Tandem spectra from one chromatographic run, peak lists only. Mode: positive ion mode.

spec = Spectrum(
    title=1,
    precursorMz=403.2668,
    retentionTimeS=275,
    data={
    130.016: 10,
    160.075: 14,
    167.081: 7,
    206.068: 6,
    226.214: 100,
    227.223: 8,
    270.242: 77,
    271.247: 39,
    289.149: 14,
    306.106: 12,
    322.140: 7,
    332.973: 11,
    339.003: 8,
    342.868: 6,
    344.890: 7,
    354.901: 8,
    359.366: 14,
    361.235: 10,
    363.125: 5,
    368.265: 7,
    382.088: 15,
    393.389: 12,
    400.015: 7
}
)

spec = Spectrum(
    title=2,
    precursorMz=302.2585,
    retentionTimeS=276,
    data={
    107.085: 24,
    113.063: 25,
    169.989: 23,
    174.992: 21,
    195.197: 18,
    205.123: 25,
    211.106: 21,
    228.224: 20,
    228.887: 23,
    240.958: 20,
    241.147: 12,
    243.096: 17,
    250.956: 29,
    263.083: 22,
    266.244: 100,
    267.260: 24,
    274.170: 33,
    279.055: 20,
    281.902: 26,
    300.206: 26
}
)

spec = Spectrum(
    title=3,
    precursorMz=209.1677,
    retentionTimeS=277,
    data={
    84.959: 100,
    85.100: 44,
    129.092: 30,
    142.085: 23,
    154.938: 38,
    161.052: 21,
    191.934: 22,
    192.939: 32
}
)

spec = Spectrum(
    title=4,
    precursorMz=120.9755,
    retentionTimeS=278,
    data={
    84.959: 100,
    84.983: 27,
    88.031: 35,
    95.058: 22,
    102.972: 83,
    120.977: 44
}
)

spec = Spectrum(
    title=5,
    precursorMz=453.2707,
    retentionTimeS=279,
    data={
    91.063: 27,
    103.074: 97,
    117.089: 100,
    133.086: 42,
    147.095: 24,
    153.017: 30,
    176.104: 26,
    177.114: 26,
    180.101: 26,
    190.050: 34,
    191.136: 30,
    192.147: 27,
    206.136: 30,
    209.125: 29,
    225.107: 43,
    227.150: 26,
    243.861: 26,
    253.090: 29,
    260.920: 31,
    309.166: 25,
    317.094: 31,
    317.163: 29,
    317.202: 24,
    318.112: 31,
    345.154: 35,
    376.840: 30,
    391.233: 32,
    400.104: 37
}
)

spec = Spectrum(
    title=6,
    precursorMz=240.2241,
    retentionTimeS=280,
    data={
    131.088: 100,
    139.076: 59,
    183.171: 59,
    197.074: 56,
    226.019: 63
}
)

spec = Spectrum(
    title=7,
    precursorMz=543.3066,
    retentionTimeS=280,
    data={
    87.038: 41,
    88.082: 20,
    89.058: 19,
    101.009: 22,
    103.074: 70,
    107.071: 18,
    117.088: 52,
    133.085: 52,
    147.101: 38,
    164.102: 18,
    177.110: 19,
    219.102: 20,
    253.157: 23,
    254.034: 25,
    283.149: 21,
    296.836: 21,
    306.682: 23,
    327.213: 28,
    331.179: 20,
    340.922: 22,
    379.897: 22,
    491.304: 19,
    492.287: 20,
    507.501: 28,
    540.313: 21,
    540.849: 100,
    541.303: 19,
    541.347: 60
}
)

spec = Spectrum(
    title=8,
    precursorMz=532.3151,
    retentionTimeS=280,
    data={
    87.042: 27,
    103.073: 42,
    107.070: 23,
    117.087: 42,
    147.099: 20,
    150.120: 25,
    165.095: 28,
    175.136: 26,
    177.110: 100,
    187.116: 27,
    223.157: 24,
    231.101: 24,
    262.921: 21,
    297.185: 21,
    332.897: 21,
    333.180: 20,
    352.868: 22,
    389.207: 22,
    391.203: 21,
    393.768: 20,
    413.079: 22,
    417.829: 27,
    485.171: 22,
    507.002: 27,
    507.494: 39,
    508.506: 26,
    510.003: 22,
    530.276: 22
}
)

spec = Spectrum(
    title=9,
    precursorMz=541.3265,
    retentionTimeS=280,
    data={
    89.057: 44,
    99.043: 24,
    103.076: 55,
    117.091: 100,
    133.006: 23,
    147.102: 38,
    161.114: 29,
    173.124: 27,
    177.116: 38,
    196.915: 23,
    205.148: 28,
    217.119: 30,
    235.167: 28,
    247.088: 24,
    307.337: 30,
    310.217: 23,
    315.839: 24,
    316.876: 24,
    332.395: 22,
    335.182: 23,
    338.891: 22,
    378.852: 28,
    403.150: 28,
    435.255: 31,
    439.289: 25,
    466.270: 29,
    514.669: 26,
    521.368: 25
}
)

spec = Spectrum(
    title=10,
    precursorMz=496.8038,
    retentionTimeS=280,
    data={
    103.074: 100,
    117.090: 27,
    133.084: 59,
    143.107: 22,
    150.093: 31,
    153.090: 26,
    182.972: 22,
    202.121: 27,
    205.145: 26,
    206.989: 23,
    209.129: 23,
    250.922: 27,
    268.155: 23,
    285.809: 29,
    292.900: 22,
    304.837: 22,
    341.861: 28,
    351.097: 30,
    359.099: 22,
    363.835: 22,
    368.976: 22,
    370.127: 27,
    396.448: 27,
    437.360: 26,
    453.156: 31,
    457.059: 26,
    493.285: 24,
    495.292: 26
}
)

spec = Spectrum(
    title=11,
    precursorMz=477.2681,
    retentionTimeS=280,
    data={
    103.075: 100,
    131.014: 43,
    131.106: 33,
    133.086: 44,
    156.078: 37,
    177.110: 43,
    194.065: 44,
    213.103: 41,
    223.160: 35,
    233.162: 37,
    260.161: 37,
    271.135: 34,
    283.180: 30,
    287.120: 32,
    291.060: 42,
    315.852: 46,
    319.196: 38,
    350.887: 37,
    352.400: 37,
    373.961: 40,
    382.860: 37,
    427.283: 38,
    427.837: 41,
    464.259: 33,
    469.023: 41,
    474.280: 59,
    474.779: 36,
    475.301: 36
}
)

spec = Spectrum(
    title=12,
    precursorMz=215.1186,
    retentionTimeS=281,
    data={
    105.055: 100,
    106.057: 25,
    123.064: 10,
    133.923: 12,
    154.958: 10,
    166.911: 12,
    185.037: 10,
    202.120: 10,
    213.137: 5
}
)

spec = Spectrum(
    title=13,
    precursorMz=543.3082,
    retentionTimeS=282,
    data={
    89.058: 22,
    103.070: 18,
    117.091: 100,
    140.106: 19,
    181.087: 21,
    189.047: 28,
    190.114: 25,
    191.069: 20,
    191.142: 20,
    224.136: 20,
    262.928: 22,
    267.193: 19,
    272.233: 21,
    277.094: 20,
    290.882: 28,
    305.992: 19,
    317.344: 19,
    355.957: 20,
    369.902: 24,
    410.837: 21,
    420.152: 26,
    425.272: 22,
    498.490: 40,
    499.316: 19,
    507.509: 46,
    513.406: 20,
    516.276: 21,
    540.837: 54
}
)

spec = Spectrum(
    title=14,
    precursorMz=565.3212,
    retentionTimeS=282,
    data={
    103.074: 100,
    117.089: 18,
    129.091: 22,
    133.087: 60,
    147.094: 17,
    161.112: 55,
    169.112: 20,
    177.113: 31,
    205.010: 18,
    209.142: 30,
    239.148: 22,
    250.172: 21,
    261.144: 16,
    265.881: 19,
    269.204: 19,
    271.146: 17,
    275.157: 16,
    282.046: 21,
    323.219: 17,
    331.190: 21,
    359.088: 17,
    371.796: 17,
    402.204: 17,
    436.863: 24,
    562.330: 40,
    562.851: 37,
    563.222: 24,
    563.372: 57
}
)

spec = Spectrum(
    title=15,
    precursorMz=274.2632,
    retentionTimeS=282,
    data={
    193.868: 17,
    211.096: 100,
    229.084: 70,
    256.266: 93,
    257.155: 68,
    257.991: 93,
    271.097: 24
}
)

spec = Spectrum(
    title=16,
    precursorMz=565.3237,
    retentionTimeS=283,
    data={
    89.058: 59,
    103.074: 40,
    117.087: 24,
    133.083: 100,
    133.158: 30,
    173.119: 23,
    178.057: 21,
    210.112: 24,
    215.862: 31,
    221.137: 36,
    304.186: 21,
    313.247: 24,
    350.222: 25,
    361.140: 24,
    371.152: 26,
    406.967: 26,
    414.841: 21,
    426.868: 24,
    430.844: 23,
    447.236: 41,
    458.951: 30,
    460.327: 33,
    470.919: 24,
    526.782: 24,
    533.338: 22,
    562.336: 27,
    562.862: 22,
    563.355: 84
}
)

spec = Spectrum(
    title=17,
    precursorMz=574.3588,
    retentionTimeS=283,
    data={
    87.047: 32,
    117.071: 47,
    117.088: 60,
    129.089: 47,
    133.087: 100,
    161.117: 82,
    191.134: 38,
    194.085: 55,
    210.118: 54,
    221.244: 33,
    241.085: 29,
    251.122: 33,
    289.177: 48,
    306.343: 58,
    335.818: 41,
    337.118: 41,
    365.232: 37,
    420.952: 40,
    481.237: 31,
    485.262: 30,
    508.097: 29,
    515.289: 30,
    552.320: 45,
    561.803: 28,
    566.025: 34,
    570.805: 42,
    572.341: 65,
    572.851: 32
}
)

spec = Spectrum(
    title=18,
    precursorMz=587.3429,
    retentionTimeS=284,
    data={
    87.045: 19,
    103.074: 41,
    117.092: 31,
    133.086: 38,
    177.138: 14,
    191.126: 14,
    195.109: 16,
    215.059: 14,
    217.089: 14,
    224.100: 20,
    228.145: 17,
    277.148: 14,
    285.058: 13,
    292.117: 18,
    351.175: 15,
    354.038: 14,
    369.260: 14,
    384.846: 18,
    390.138: 15,
    440.128: 13,
    458.817: 20,
    462.020: 31,
    471.177: 13,
    481.257: 17,
    584.321: 19,
    585.389: 13,
    585.825: 18,
    587.349: 100
}
)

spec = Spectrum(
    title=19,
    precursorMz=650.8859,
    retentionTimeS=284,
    data={
    102.062: 23,
    103.072: 45,
    117.092: 42,
    133.084: 100,
    155.099: 27,
    165.125: 24,
    218.093: 29,
    221.139: 43,
    286.186: 31,
    302.901: 29,
    339.250: 27,
    374.824: 26,
    394.225: 28,
    402.427: 27,
    405.350: 32,
    423.247: 25,
    446.154: 28,
    467.253: 25,
    467.837: 33,
    485.456: 29,
    487.319: 29,
    556.768: 23,
    612.738: 30,
    625.250: 31,
    630.092: 26,
    632.911: 25,
    648.385: 29,
    648.435: 26
}
)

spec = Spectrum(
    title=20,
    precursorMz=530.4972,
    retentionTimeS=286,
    data={
    87.041: 22,
    89.064: 25,
    90.976: 27,
    103.075: 87,
    131.109: 21,
    133.093: 49,
    147.109: 27,
    177.109: 29,
    179.070: 21,
    191.125: 26,
    199.093: 26,
    218.081: 28,
    290.168: 23,
    333.197: 29,
    355.175: 22,
    445.311: 26,
    453.964: 29,
    458.817: 31,
    463.308: 22,
    468.265: 23,
    481.512: 36,
    498.487: 27,
    498.514: 27,
    507.501: 100,
    510.018: 25,
    528.312: 27,
    528.828: 21
}
)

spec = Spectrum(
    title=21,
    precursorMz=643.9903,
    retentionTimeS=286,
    data={
    89.060: 22,
    114.060: 23,
    133.083: 100,
    177.111: 26,
    199.092: 35,
    207.074: 42,
    221.137: 28,
    227.055: 22,
    271.084: 22,
    271.876: 30,
    280.162: 32,
    308.213: 29,
    315.202: 25,
    327.201: 22,
    329.831: 32,
    355.110: 32,
    415.291: 32,
    421.215: 25,
    455.221: 22,
    467.834: 28,
    497.821: 23,
    541.777: 26,
    554.789: 24,
    592.787: 33,
    603.404: 25,
    626.986: 22,
    635.539: 26,
    642.261: 23
}
)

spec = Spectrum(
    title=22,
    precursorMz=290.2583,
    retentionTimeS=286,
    data={
    109.034: 5,
    109.098: 18,
    177.030: 5,
    189.039: 22,
    229.058: 13,
    235.203: 20,
    236.049: 32,
    239.938: 21,
    240.076: 16,
    249.071: 22,
    254.118: 26,
    273.187: 100,
    278.995: 10,
    288.251: 21
}
)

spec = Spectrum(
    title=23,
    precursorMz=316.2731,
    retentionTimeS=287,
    data={
    83.044: 4,
    97.100: 6,
    137.135: 6,
    149.059: 8,
    214.219: 6,
    235.250: 6,
    250.254: 16,
    260.237: 7,
    262.257: 12,
    278.247: 10,
    280.264: 100,
    281.266: 16,
    298.274: 38,
    299.296: 4,
    307.924: 4,
    310.934: 5
}
)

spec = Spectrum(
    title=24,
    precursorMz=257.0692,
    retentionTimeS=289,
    data={
    109.097: 100,
    215.153: 77
}
)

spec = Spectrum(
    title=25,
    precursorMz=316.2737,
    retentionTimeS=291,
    data={
    197.190: 7,
    250.254: 10,
    260.236: 5,
    278.253: 6,
    280.264: 100,
    281.267: 23,
    298.274: 24,
    299.276: 7
}
)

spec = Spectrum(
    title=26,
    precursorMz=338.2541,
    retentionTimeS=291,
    data={
    156.957: 12,
    162.995: 61,
    167.069: 18,
    202.108: 66,
    224.960: 62,
    237.148: 52,
    253.069: 16,
    258.885: 46,
    279.102: 53,
    280.133: 14,
    285.859: 63,
    292.899: 61,
    292.960: 76,
    298.263: 76,
    309.706: 24,
    321.249: 37,
    335.907: 66,
    336.226: 100
}
)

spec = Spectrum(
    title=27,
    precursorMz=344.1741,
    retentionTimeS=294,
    data={
    85.030: 6,
    111.079: 5,
    111.112: 5,
    127.034: 6,
    162.019: 100,
    163.029: 4,
    166.073: 8,
    183.170: 4,
    205.036: 5,
    240.234: 9,
    241.235: 12,
    243.085: 6,
    270.066: 5,
    279.216: 6,
    311.147: 5,
    325.212: 4,
    325.251: 4,
    327.181: 5,
    327.917: 6,
    335.752: 7
}
)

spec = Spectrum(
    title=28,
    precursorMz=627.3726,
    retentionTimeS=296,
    data={
    89.060: 67,
    89.071: 44,
    115.087: 47,
    117.089: 39,
    132.106: 58,
    133.087: 100,
    177.115: 63,
    191.046: 42,
    196.085: 48,
    221.132: 58,
    300.806: 49,
    312.885: 43,
    366.166: 69,
    377.427: 56,
    383.260: 51,
    447.267: 39,
    467.809: 46,
    474.357: 50,
    481.270: 56,
    506.281: 56,
    520.772: 48,
    526.322: 47,
    574.722: 52,
    591.370: 41,
    594.352: 52,
    594.877: 51,
    605.414: 40,
    625.307: 59
}
)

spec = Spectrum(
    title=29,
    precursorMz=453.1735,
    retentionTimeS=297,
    data={
    136.930: 46,
    230.161: 59,
    278.188: 49,
    280.299: 15,
    331.258: 13,
    344.808: 38,
    345.330: 41,
    359.879: 100,
    378.163: 60,
    381.139: 31,
    383.089: 62,
    396.176: 45,
    403.948: 50,
    412.417: 17,
    416.865: 49,
    418.745: 71,
    446.721: 90,
    450.298: 54,
    451.234: 78
}
)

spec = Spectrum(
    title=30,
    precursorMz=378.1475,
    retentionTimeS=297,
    data={
    125.096: 54,
    175.152: 29,
    178.068: 81,
    209.118: 35,
    221.043: 71,
    233.035: 56,
    247.166: 40,
    254.873: 60,
    263.086: 61,
    276.855: 65,
    291.864: 56,
    297.906: 100,
    304.871: 78,
    319.188: 42,
    331.884: 14,
    339.893: 57,
    344.227: 31,
    345.890: 70,
    349.222: 42,
    353.876: 49,
    358.878: 59,
    360.161: 30,
    360.259: 32,
    361.162: 50,
    362.175: 59,
    365.247: 46,
    370.182: 67,
    376.253: 34
}
)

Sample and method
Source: Homo sapiens
Instrument: maXis
Study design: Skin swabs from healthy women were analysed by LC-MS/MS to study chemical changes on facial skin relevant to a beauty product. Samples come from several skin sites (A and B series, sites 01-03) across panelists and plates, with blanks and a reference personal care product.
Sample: material: facial skin swab; extract: ethanol-water 1:1; method: C18 reverse phase, ESI positive, maXis; clinical group: healthy
Data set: Shiseido skin samples
Accession: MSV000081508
